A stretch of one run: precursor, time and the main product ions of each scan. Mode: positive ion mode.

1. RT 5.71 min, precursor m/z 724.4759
```
80.948=25.5
86.092=15.0
121.081=18.1
135.003=15.3
136.072=17.8
169.139=17.4
180.094=17.1
183.103=15.6
202.176=18.1
239.163=16.2
240.133=14.6
244.266=20.9
265.111=23.4
269.225=15.3
287.973=19.6
310.300=15.0
327.002=15.6
334.035=15.3
337.269=19.9
338.951=18.7
349.194=15.0
356.787=15.6
363.286=18.4
403.925=17.1
425.800=18.4
426.978=14.6
437.194=100.0
438.196=38.3
438.263=14.6
466.777=26.8
513.071=19.3
541.198=20.6
595.377=23.0
630.619=15.0
667.229=15.0
699.298=15.6
```

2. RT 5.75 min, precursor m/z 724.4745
```
86.096=6.9
100.946=7.7
110.103=9.1
136.007=9.4
162.051=10.3
168.041=8.3
184.078=9.1
215.875=9.1
223.093=8.9
231.146=10.8
276.211=8.6
309.286=8.8
311.264=7.0
353.259=11.0
368.958=9.1
388.734=11.0
394.981=8.0
417.407=8.6
437.191=100.0
437.286=11.1
438.198=48.5
438.240=8.3
438.898=7.8
439.189=10.5
446.019=8.5
448.218=7.7
455.206=11.6
466.790=7.4
466.828=9.2
467.821=9.4
481.891=9.2
526.919=8.5
570.938=9.5
585.504=7.8
593.012=8.8
632.892=7.5
```

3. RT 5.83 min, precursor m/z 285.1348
```
88.075=32.3
98.095=15.2
100.079=23.7
102.089=26.3
106.084=22.2
115.054=17.1
130.069=11.4
135.040=20.9
143.049=42.4
158.040=17.4
159.063=21.5
173.058=20.6
184.167=13.3
185.099=13.6
189.028=16.5
196.120=22.5
201.056=14.9
211.094=19.9
226.240=17.7
226.260=18.7
229.060=13.6
242.241=10.8
244.267=42.7
268.261=32.0
269.256=18.7
270.277=100.0
281.849=13.3
```

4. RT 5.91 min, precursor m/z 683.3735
```
164.925=5.2
173.982=5.7
201.070=5.4
207.033=4.2
251.102=4.7
267.119=4.8
269.166=4.0
311.275=4.1
319.099=4.0
332.032=4.7
338.925=4.1
344.013=4.5
354.770=4.4
361.893=4.6
364.925=5.3
383.832=4.0
402.858=4.7
406.013=5.5
410.173=5.3
410.217=4.3
413.222=5.2
420.149=6.3
422.017=4.4
437.191=100.0
438.195=46.7
438.257=4.5
439.199=10.1
439.228=4.5
439.806=5.1
450.109=4.4
476.998=4.2
529.185=4.4
543.141=4.3
559.130=4.2
561.153=5.0
615.213=5.9
```

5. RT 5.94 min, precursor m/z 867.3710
```
86.109=13.9
132.989=9.4
159.086=10.4
182.898=10.4
239.166=10.7
243.158=12.8
258.111=13.4
259.106=12.8
278.167=11.3
298.175=12.6
304.272=9.6
314.192=9.4
317.180=9.2
318.981=9.2
384.195=9.8
397.188=13.0
413.190=9.8
435.021=11.5
437.188=37.1
445.679=9.4
453.163=100.0
454.173=44.1
455.171=12.2
482.847=11.1
498.851=9.4
526.937=14.1
530.984=11.1
547.170=10.0
647.873=9.4
665.078=10.7
668.893=10.0
747.220=9.6
763.133=10.4
764.908=10.2
774.278=10.4
818.486=9.8
```

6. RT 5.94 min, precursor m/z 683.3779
```
135.002=12.5
161.007=13.4
176.059=10.8
177.124=11.2
192.887=9.9
201.123=12.5
216.916=10.8
248.801=11.9
256.816=12.3
296.924=12.3
373.827=11.0
394.870=9.7
405.964=9.5
408.861=10.8
411.212=10.2
416.031=9.7
432.012=12.7
432.305=13.8
436.984=11.7
437.195=100.0
437.304=10.4
438.194=47.9
441.960=9.7
456.853=11.0
486.883=12.1
487.949=10.6
489.166=12.7
492.986=11.4
496.204=9.9
511.118=9.9
512.963=11.2
548.352=9.5
587.333=24.2
588.774=14.7
622.012=11.4
657.890=11.9
```

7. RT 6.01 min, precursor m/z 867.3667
```
110.068=6.1
191.127=8.0
271.130=8.1
280.170=7.3
286.134=7.0
313.154=6.6
352.031=6.1
354.223=8.1
368.198=6.4
369.756=7.5
382.949=6.1
390.938=7.6
435.515=6.4
437.200=13.1
438.196=12.4
452.024=7.1
453.166=100.0
453.242=9.0
454.175=31.6
455.168=31.0
464.958=7.0
466.824=6.5
490.289=14.6
521.862=6.8
529.098=9.0
544.927=7.4
575.756=7.5
587.111=6.6
600.057=6.3
658.971=6.9
666.320=7.9
682.951=7.5
691.105=6.4
706.529=7.4
735.168=8.4
859.836=6.6
```

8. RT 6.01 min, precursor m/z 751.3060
```
49.028=11.3
87.115=8.3
117.068=10.1
157.962=9.9
183.084=11.1
184.074=9.2
187.067=9.7
197.185=10.6
200.138=8.7
203.048=11.6
223.174=9.5
228.062=8.8
274.120=10.2
310.272=11.4
332.152=8.8
337.104=22.0
341.231=8.8
355.396=9.0
356.217=10.2
363.104=8.7
417.944=8.5
432.111=10.2
437.147=13.2
437.192=100.0
438.195=44.0
438.295=9.5
446.910=8.8
454.278=10.1
464.743=12.0
473.242=12.0
534.278=9.9
550.482=10.2
607.864=9.7
611.875=8.7
615.830=9.7
619.358=9.7
```

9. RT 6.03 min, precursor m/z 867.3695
```
104.007=4.6
148.024=7.7
176.067=5.4
184.064=5.1
188.094=5.5
203.110=5.8
239.120=5.8
246.115=4.5
248.093=5.5
295.114=5.4
328.247=5.0
338.168=4.7
364.124=6.0
388.215=6.2
393.268=4.5
393.307=4.5
437.188=11.0
448.222=4.4
448.445=4.4
450.004=6.3
452.715=5.5
452.922=4.9
453.066=5.5
453.165=100.0
453.263=7.2
454.169=33.4
455.167=13.7
479.411=4.8
491.288=6.7
544.295=4.9
549.772=4.7
612.878=4.8
653.923=4.6
663.203=4.6
680.884=5.4
840.505=4.6
```

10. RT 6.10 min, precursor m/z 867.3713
```
136.081=3.3
208.894=3.2
427.258=3.2
437.197=9.4
438.194=3.3
453.167=100.0
454.169=27.0
455.167=15.8
456.175=3.0
457.160=3.8
```

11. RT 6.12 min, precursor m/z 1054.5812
```
60.974=8.8
86.098=10.5
104.111=12.1
132.172=9.6
159.086=10.1
202.083=9.2
218.010=12.0
241.178=10.3
251.099=10.7
261.120=18.6
342.136=16.0
358.171=100.0
358.254=10.5
359.170=32.7
360.175=10.8
437.182=9.6
471.256=14.5
490.296=9.7
491.161=11.0
512.248=8.5
533.282=9.6
535.097=11.6
551.271=10.3
558.830=8.1
585.331=8.1
638.748=8.6
673.808=8.8
687.198=8.6
687.331=9.4
781.632=9.4
803.091=12.5
833.801=8.6
954.909=9.7
1020.532=8.3
1052.842=10.7
1054.591=8.1
```

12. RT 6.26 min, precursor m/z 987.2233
```
147.076=7.6
212.100=8.3
219.082=10.2
219.247=7.1
230.117=7.1
244.089=8.2
244.113=6.6
255.970=8.2
261.122=12.3
279.165=11.1
333.955=6.8
337.284=6.7
358.171=100.0
359.172=24.0
360.161=8.6
386.059=7.1
437.190=17.6
438.195=19.0
439.198=7.2
442.198=6.8
455.193=7.5
471.248=21.3
518.309=13.1
549.176=8.7
574.246=7.4
575.293=6.6
625.517=7.9
626.039=7.2
734.903=7.0
736.418=8.7
791.039=9.6
809.530=7.5
867.079=7.4
910.847=7.1
922.011=13.3
924.981=7.4
```

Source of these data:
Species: Homo sapiens
Instrument: maXis
Method: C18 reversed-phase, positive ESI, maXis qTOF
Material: sputum
Project: Cross Sectional CF Sputum Samples
